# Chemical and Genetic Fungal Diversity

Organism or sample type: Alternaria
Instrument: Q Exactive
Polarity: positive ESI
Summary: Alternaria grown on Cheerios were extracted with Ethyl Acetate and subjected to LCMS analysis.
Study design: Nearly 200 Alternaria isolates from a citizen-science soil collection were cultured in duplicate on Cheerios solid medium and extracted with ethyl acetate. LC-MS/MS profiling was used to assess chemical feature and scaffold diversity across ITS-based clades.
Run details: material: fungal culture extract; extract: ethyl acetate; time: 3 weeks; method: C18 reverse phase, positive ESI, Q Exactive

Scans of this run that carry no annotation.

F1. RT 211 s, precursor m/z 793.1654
m/z	315.065	400.085	410.071	425.092	428.042	438.064	443.103	453.087	456.074	471.098	472.100	497.077	512.124	515.087
Abund	0.05	0.06	0.07	0.19	0.06	0.07	0.15	0.20	0.13	1.00	0.16	0.09	0.06	0.06

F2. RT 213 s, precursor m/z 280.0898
m/z	187.075	189.091	215.070	217.086	218.089	219.065	233.081	235.097	243.065	244.069	245.081	261.076	262.079	280.090
Abund	0.09	0.10	0.13	1.00	0.26	0.18	0.25	0.09	0.27	0.07	0.09	0.87	0.25	0.21

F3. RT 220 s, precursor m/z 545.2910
m/z	151.073	163.073	165.088	177.088	195.099	207.099	225.109	227.125	239.125	257.136	269.136	283.151	357.164	383.258
Abund	0.36	0.80	0.66	0.64	1.00	0.87	0.66	0.15	0.43	0.15	0.18	0.31	0.14	0.23

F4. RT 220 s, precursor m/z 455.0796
m/z	259.075	287.070	288.075	303.065	305.080	307.060	315.065	316.072	317.077	333.076	334.079	437.069	455.080
Abund	0.04	1.00	0.16	0.03	0.02	0.06	0.80	0.44	0.05	0.14	0.02	0.04	0.03

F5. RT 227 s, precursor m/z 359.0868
m/z	101.023	145.101	177.088	207.099	218.139	219.138	258.170	261.110	283.152	305.099	323.109	332.074	341.174	359.087
Abund	0.04	0.06	1.00	0.44	0.06	0.04	0.23	0.05	0.04	0.38	0.05	0.04	0.07	0.35

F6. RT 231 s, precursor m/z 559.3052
m/z	151.073	163.073	165.088	177.088	195.099	207.099	208.102	227.125	239.125	253.141	269.136	283.151	301.162	315.177
Abund	0.19	0.30	0.21	0.78	0.38	1.00	0.05	0.09	0.26	0.05	0.30	0.38	0.14	0.05

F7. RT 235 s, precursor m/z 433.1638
m/z	195.100	211.064	223.130	229.075	236.058	254.070	272.081	273.084	290.091	295.096	392.066	433.165
Abund	0.02	0.04	0.09	0.05	0.04	0.16	1.00	0.07	0.25	0.06	0.03	0.76

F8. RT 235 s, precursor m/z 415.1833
m/z	162.016	163.024	164.028	174.053	203.092	218.079	220.094	234.110	330.155	331.163	332.166	373.173	374.176	415.183
Abund	0.03	1.00	0.04	0.05	0.05	0.12	0.08	0.03	0.07	0.33	0.04	0.36	0.05	0.28

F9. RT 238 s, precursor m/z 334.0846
m/z	130.065	158.974	176.984	177.091	234.149	252.031	270.042	271.045	288.053	289.056	293.058	294.061	311.069	334.085
Abund	0.03	0.08	0.04	0.02	0.03	0.07	0.66	0.05	0.60	0.04	1.00	0.09	0.17	0.19

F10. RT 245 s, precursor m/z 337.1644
m/z	87.044	119.086	133.101	161.096	177.127	179.107	241.122	255.138	272.080	273.148	283.133	301.143	319.154	337.161
Abund	0.56	0.51	0.38	0.91	0.58	0.65	0.33	0.40	0.31	0.28	0.43	0.64	0.77	1.00

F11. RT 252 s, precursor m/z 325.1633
m/z	62.060	81.070	95.086	109.065	153.055	165.091	188.055	193.086	209.150	253.141	280.155	289.180	290.139	308.149
Abund	0.64	0.78	0.67	0.43	1.00	0.50	0.68	0.54	0.49	0.43	0.42	0.59	0.53	0.58

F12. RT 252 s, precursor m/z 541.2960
m/z	165.088	177.088	178.092	195.099	207.099	208.102	227.125	253.141	269.135	283.151	284.154	301.162	315.177
Abund	0.15	0.90	0.03	0.21	1.00	0.04	0.04	0.05	0.04	0.71	0.04	0.14	0.05

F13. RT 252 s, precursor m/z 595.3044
m/z	249.107	337.159	338.162	369.185	370.188	595.303
Abund	0.33	1.00	0.08	0.46	0.04	0.33

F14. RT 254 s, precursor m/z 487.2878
m/z	123.081	161.096	173.096	311.200	373.218	389.248	390.072	401.213	407.258	446.133	451.264	468.279	469.276	470.279
Abund	0.08	0.04	0.04	0.14	0.08	0.08	0.09	0.08	0.17	0.08	0.06	0.13	1.00	0.18

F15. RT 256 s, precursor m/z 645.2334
m/z	278.982	334.995	336.004	345.017	350.055	374.056	392.066	393.069	448.129	449.131
Abund	0.02	0.03	0.17	0.07	0.03	0.05	1.00	0.11	0.83	0.11

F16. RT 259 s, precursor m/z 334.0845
m/z	158.974	215.143	252.031	265.086	270.042	275.070	288.053	289.086	291.065	293.058	294.061	311.069	317.081	334.084
Abund	0.08	0.12	0.08	0.13	0.66	0.12	0.65	0.08	0.16	1.00	0.09	0.23	0.24	0.21

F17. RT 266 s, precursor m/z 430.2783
m/z	85.065	113.060	145.101	159.117	187.148	205.159	214.107	251.180	287.200	327.196	345.206	393.279	411.290	412.286
Abund	0.87	0.54	0.76	0.82	1.00	0.53	0.55	0.64	0.80	0.58	0.93	0.72	0.79	0.70

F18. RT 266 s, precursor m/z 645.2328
m/z	334.996	336.004	345.016	350.056	374.056	392.066	393.069	448.129	449.132
Abund	0.02	0.15	0.05	0.02	0.04	0.92	0.10	1.00	0.13

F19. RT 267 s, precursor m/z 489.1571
m/z	278.982	334.996	336.004	345.016	350.055	374.056	391.058	392.066	393.069	419.090	448.129	449.132	489.155
Abund	0.03	0.03	0.20	0.10	0.04	0.05	0.04	1.00	0.12	0.02	0.76	0.12	0.02

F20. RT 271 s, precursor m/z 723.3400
m/z	237.080	255.090	343.151	359.116	377.127	378.130	400.143	401.230	402.234	403.178	421.189	443.246	583.294	723.340
Abund	0.41	0.22	0.09	0.48	1.00	0.12	0.17	0.10	0.14	0.11	0.10	0.12	0.37	0.86

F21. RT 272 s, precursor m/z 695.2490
m/z	235.041	267.032	329.083	343.151	356.070	357.077	374.081	375.088	376.092	393.099	394.102	416.115	514.128	695.249
Abund	0.12	0.93	0.18	0.14	0.15	0.22	0.13	0.98	0.15	1.00	0.17	0.21	0.12	0.95

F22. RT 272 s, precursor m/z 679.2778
m/z	179.107	219.068	237.080	255.090	260.095	359.116	360.120	377.127	378.131	395.138	400.143	499.163	539.232	679.278
Abund	0.03	0.03	0.26	0.15	0.03	0.40	0.04	1.00	0.11	0.05	0.16	0.04	0.04	0.63

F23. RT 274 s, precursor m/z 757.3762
m/z	163.037	203.104	343.151	344.155	401.195	437.216	438.219
Abund	0.03	0.06	0.21	0.02	0.04	1.00	0.16

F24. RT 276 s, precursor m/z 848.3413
m/z	134.096	345.016	376.054	378.050	379.053	392.066	415.234	417.249	432.118	434.113	434.208	435.116	437.216	439.231
Abund	0.06	0.04	0.05	0.64	0.07	0.11	0.04	0.09	0.06	1.00	0.05	0.13	0.06	0.07

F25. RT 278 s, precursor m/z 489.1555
m/z	180.102	278.982	334.996	336.004	345.016	350.055	374.056	391.058	392.066	393.069	419.089	448.129	449.132	489.156
Abund	0.02	0.03	0.03	0.20	0.10	0.04	0.06	0.04	1.00	0.12	0.02	0.69	0.10	0.02

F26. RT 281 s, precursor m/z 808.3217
m/z	121.101	228.060	230.075	307.013	335.008	391.071	392.071	396.101	414.112	439.231	448.129	471.170	611.217	612.220
Abund	0.22	0.14	0.11	0.19	0.12	0.44	0.29	0.10	0.26	0.14	0.13	0.15	1.00	0.21

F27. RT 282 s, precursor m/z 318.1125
m/z	157.101	203.143	217.122	218.126	225.127	254.070	255.031	267.138	272.081	273.042	273.084	278.047	290.091	295.096
Abund	0.06	0.08	0.30	0.06	0.09	0.14	0.12	0.08	1.00	0.11	0.07	0.40	0.24	0.22

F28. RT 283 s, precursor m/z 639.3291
m/z	165.088	177.088	195.099	207.099	249.107	261.107	293.133	337.159	369.185	381.186	413.212	534.251	607.303	639.329
Abund	0.08	0.09	0.04	0.08	0.10	0.06	0.14	0.28	0.12	0.04	0.08	0.04	0.05	1.00

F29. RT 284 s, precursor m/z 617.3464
m/z	163.073	165.088	177.088	195.099	207.099	239.125	253.141	283.151	301.162	378.051	419.176	420.099	420.178	434.114
Abund	0.11	0.67	0.86	0.94	1.00	0.11	0.10	0.62	0.16	0.37	0.45	0.24	0.72	0.35

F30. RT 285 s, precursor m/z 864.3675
m/z	334.996	336.004	345.016	350.054	374.056	391.060	392.066	393.069	448.129	449.132	450.133	667.265	668.269
Abund	0.02	0.14	0.05	0.02	0.04	0.02	1.00	0.17	0.98	0.21	0.03	0.09	0.02

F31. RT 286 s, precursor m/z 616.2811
m/z	177.088	207.099	272.081	378.051	392.078	393.081	419.176	420.179	434.114	460.237	461.241	462.244	556.200	557.202
Abund	0.06	0.07	0.08	0.06	0.11	0.05	1.00	0.12	0.06	0.07	0.22	0.06	0.05	0.05

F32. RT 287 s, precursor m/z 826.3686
m/z	336.003	376.084	378.099	392.066	393.069	406.094	407.097	448.129	449.132	539.197	570.214	571.218	629.264	630.267
Abund	0.06	0.05	0.05	0.56	0.06	0.75	0.10	0.45	0.07	0.11	1.00	0.21	0.19	0.04

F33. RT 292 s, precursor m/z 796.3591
m/z	262.102	307.014	336.004	391.071	392.068	393.071	402.149	419.175	429.196	448.129	449.132	459.207	599.254	600.257
Abund	0.09	0.11	0.13	0.29	1.00	0.16	0.14	0.18	0.10	0.76	0.17	0.45	0.80	0.19

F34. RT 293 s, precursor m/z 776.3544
m/z	230.983	270.042	282.055	288.052	336.004	346.073	392.066	393.069	401.230	424.142	448.129	449.133	461.149	543.227
Abund	0.06	0.06	0.17	0.06	0.13	0.07	1.00	0.14	0.09	0.14	0.94	0.19	0.32	0.07

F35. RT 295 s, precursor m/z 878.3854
m/z	336.004	345.016	374.056	392.066	393.069	448.129	449.132	453.247	681.281	682.283
Abund	0.13	0.05	0.04	0.94	0.12	1.00	0.15	0.02	0.10	0.03

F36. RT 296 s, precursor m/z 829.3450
m/z	336.004	345.017	374.056	391.061	392.066	393.069	419.090	448.129	449.132	490.140	632.238	633.246	829.343
Abund	0.13	0.05	0.04	0.02	1.00	0.13	0.02	0.97	0.16	0.02	0.04	0.07	0.09

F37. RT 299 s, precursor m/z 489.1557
m/z	278.982	334.996	336.004	345.016	350.055	374.056	391.058	392.066	393.069	419.090	448.129	449.132
Abund	0.03	0.03	0.20	0.10	0.04	0.06	0.03	1.00	0.12	0.02	0.78	0.13

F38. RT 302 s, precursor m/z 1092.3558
m/z	278.982	334.995	336.003	345.016	350.055	374.055	392.066	393.069	448.128	449.131
Abund	0.02	0.03	0.18	0.07	0.03	0.05	1.00	0.10	0.96	0.12

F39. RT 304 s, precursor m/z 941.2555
m/z	334.995	336.004	345.016	350.055	374.056	392.066	393.069	448.129	449.132
Abund	0.02	0.13	0.05	0.02	0.04	0.90	0.11	1.00	0.14

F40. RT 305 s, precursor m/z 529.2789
m/z	95.086	109.101	125.096	127.112	155.107	157.101	159.117	243.065	265.157	272.068	323.054	485.123	511.266	529.276
Abund	0.03	0.02	0.03	0.04	0.02	0.02	0.02	0.02	0.02	0.02	0.02	0.04	0.04	1.00

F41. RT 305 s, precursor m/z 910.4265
m/z	336.004	345.016	390.071	392.066	393.069	438.225	446.133	448.129	449.132	450.134	677.300	695.310	713.321	714.158
Abund	0.11	0.04	0.06	0.83	0.16	0.07	0.06	1.00	0.23	0.03	0.04	0.08	0.08	0.05

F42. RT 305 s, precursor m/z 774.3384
m/z	270.042	288.053	336.004	345.017	362.117	374.056	392.066	393.069	447.133	448.129	449.132	463.128	475.128	477.146
Abund	0.03	0.03	0.14	0.05	0.04	0.04	0.98	0.13	0.06	1.00	0.17	0.03	0.07	0.03

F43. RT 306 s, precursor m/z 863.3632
m/z	332.081	336.004	345.016	392.066	393.069	394.044	425.128	448.129	449.133	469.154	576.227	604.223	622.232	666.259
Abund	0.05	0.13	0.05	1.00	0.09	0.06	0.06	0.98	0.12	0.14	0.10	0.18	0.17	0.17

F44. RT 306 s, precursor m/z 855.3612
m/z	210.037	392.067	394.198	395.202	396.206	438.225	439.228	440.231	448.129	569.193	614.227	615.230
Abund	0.04	0.11	0.14	0.13	0.02	0.91	1.00	0.19	0.10	0.04	0.09	0.02

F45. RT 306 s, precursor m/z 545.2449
m/z	198.113	245.046	270.042	279.065	288.053	303.065	330.127	348.138	349.142	362.105	364.120	474.157	486.284	488.173
Abund	0.44	0.18	0.47	0.19	0.54	0.19	0.19	1.00	0.20	0.13	0.18	0.17	0.19	0.21

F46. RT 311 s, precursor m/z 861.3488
m/z	336.004	392.066	393.069	413.079	448.129	449.132	531.195	559.189	574.212	575.215	602.208	620.217	664.244	665.247
Abund	0.14	1.00	0.10	0.11	0.97	0.11	0.06	0.06	0.77	0.14	0.11	0.19	0.42	0.08

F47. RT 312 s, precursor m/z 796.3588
m/z	307.014	335.004	336.004	345.016	350.055	374.056	383.183	391.071	392.067	393.069	448.129	449.132	580.231	581.240
Abund	0.04	0.03	0.14	0.05	0.02	0.04	0.03	0.10	0.97	0.14	1.00	0.17	0.04	0.06

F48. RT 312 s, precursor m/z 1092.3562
m/z	278.982	334.995	336.004	345.016	350.055	374.056	390.071	392.066	393.069	419.090	448.128	449.131
Abund	0.02	0.03	0.19	0.08	0.03	0.05	0.02	1.00	0.09	0.02	0.98	0.10

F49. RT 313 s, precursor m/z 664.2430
m/z	280.182	308.177	328.014	401.055	411.063	413.079	531.195	546.219	547.205	559.189	574.212	575.215	602.207	664.244
Abund	0.04	0.05	0.05	0.06	0.07	0.17	0.09	0.05	0.04	0.08	1.00	0.20	0.12	0.19

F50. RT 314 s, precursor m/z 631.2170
m/z	163.073	177.088	336.005	345.017	360.040	378.051	379.053	392.066	393.069	433.119	434.113	435.116	448.129	449.132
Abund	0.05	0.04	0.12	0.08	0.04	0.79	0.07	0.58	0.06	0.04	1.00	0.12	0.50	0.07

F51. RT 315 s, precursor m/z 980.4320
m/z	270.197	326.068	336.004	345.016	353.092	374.056	392.066	393.069	448.129	449.132	605.279	636.297	679.315	680.318
Abund	0.03	0.05	0.13	0.05	0.03	0.03	0.92	0.09	1.00	0.13	0.11	0.07	0.25	0.06

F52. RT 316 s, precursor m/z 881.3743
m/z	336.004	392.066	393.069	448.129	449.132	535.189	549.209	577.235	578.242	593.194	622.232	623.235	640.243	684.269
Abund	0.15	1.00	0.13	0.76	0.13	0.08	0.09	0.09	0.10	0.09	0.75	0.19	0.08	0.16

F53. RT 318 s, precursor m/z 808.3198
m/z	121.101	307.014	335.008	352.112	363.076	391.071	392.069	396.101	414.112	448.129	471.170	593.206	611.217	612.220
Abund	0.07	0.19	0.11	0.08	0.06	0.35	0.29	0.25	0.10	0.25	0.06	0.09	1.00	0.23

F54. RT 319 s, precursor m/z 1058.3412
m/z	229.067	275.073	336.004	390.065	392.066	393.069	448.129	449.132	526.097	610.208	612.224	666.144	698.133	1058.340
Abund	0.07	0.12	0.15	0.08	1.00	0.08	0.70	0.07	0.15	0.14	0.09	0.09	0.21	0.15

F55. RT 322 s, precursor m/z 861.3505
m/z	336.004	345.017	374.056	390.071	392.066	393.069	446.134	448.129	449.132	574.212	664.246
Abund	0.11	0.05	0.04	0.02	0.87	0.08	0.02	1.00	0.14	0.03	0.02

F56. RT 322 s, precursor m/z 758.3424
m/z	336.004	346.074	346.123	390.071	391.073	392.067	393.069	446.134	447.134	448.130	449.132	543.229	544.232	561.240
Abund	0.15	0.10	0.43	0.40	0.10	1.00	0.12	0.47	0.45	0.94	0.15	0.78	0.16	0.12

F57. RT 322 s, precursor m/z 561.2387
m/z	212.972	230.982	270.042	288.053	346.074	346.122	347.127	373.060	391.071	447.134	448.137	543.228	544.231	561.234
Abund	0.18	0.15	0.26	0.28	0.38	0.68	0.12	0.16	0.20	0.75	0.16	1.00	0.16	0.13

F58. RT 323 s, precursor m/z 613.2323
m/z	274.065	276.081	294.092	307.014	335.008	352.112	363.076	391.071	392.077	398.117	416.128	417.132	473.186	613.232
Abund	0.12	0.19	0.10	0.67	0.39	0.10	0.17	1.00	0.22	0.35	0.59	0.11	0.36	0.90

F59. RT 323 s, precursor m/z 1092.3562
m/z	278.982	334.995	336.004	345.016	350.055	374.056	392.066	393.069	419.090	448.129	449.132
Abund	0.02	0.03	0.18	0.08	0.03	0.05	1.00	0.10	0.02	0.94	0.11

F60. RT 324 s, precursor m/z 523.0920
m/z	345.005	346.013	362.008	363.015	397.025	402.039	411.014	424.011	428.019	439.035	466.022	467.030	468.032	523.093
Abund	0.05	0.04	0.12	0.04	0.04	0.02	0.08	0.03	0.04	0.02	0.05	0.59	0.07	1.00
